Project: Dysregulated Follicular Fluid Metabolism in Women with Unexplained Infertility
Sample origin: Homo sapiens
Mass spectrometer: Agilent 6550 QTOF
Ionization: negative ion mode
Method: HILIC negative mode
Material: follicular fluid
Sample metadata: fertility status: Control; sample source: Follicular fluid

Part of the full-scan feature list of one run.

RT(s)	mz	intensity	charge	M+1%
1237	256.822	4.3e2	-	-
1238	216.928	6.4e2	-	-
1238	170.945	5.0e2	-	-
1238	232.835	4.5e2	-	-
1238	278.917	4.2e2	-	-
1238	203.838	3.6e2	-	-
1238	610.059	3.2e2	-	-
1239	315.831	6.8e2	-	-
1239	313.080	4.6e2	-	-
1239	180.859	4.4e2	-	-
1240	247.041	5.6e2	-	-
1240	182.953	3.5e2	-	-
1241	354.989	7.3e2	-	-
1241	220.842	6.4e2	-	-
1241	176.936	5.5e2	-	-
1241	148.948	5.5e2	-	-
1241	126.882	4.2e2	-	-
1241	323.028	3.8e2	-	-
1243	165.901	4.3e2	-	-
1243	208.913	4.2e2	-	-
1243	168.921	3.1e2	-	-
1243	238.877	3.1e2	-	-
1244	418.604	7.3e2	-	-
1244	140.867	2.7e2	-	-
1245	365.051	8.5e2	-	-
1245	343.068	7.5e2	-	-
1245	261.846	5.2e2	-	-
1245	313.875	4.5e2	-	-
1245	101.925	4.5e2	-	-
1245	635.094	4.1e2	-	-
1247	180.969	1.1e3	-	-
1247	198.915	7.8e2	-	-
1248	184.949	7.0e2	-	-
1248	190.891	5.5e2	-	-
1248	154.994	3.3e2	-	-
1249	208.866	1.1e3	-	-
1249	141.890	1.0e3	-	-
1249	265.849	7.1e2	-	-
1249	317.098	5.8e2	-	-
1249	210.951	4.9e2	-	-
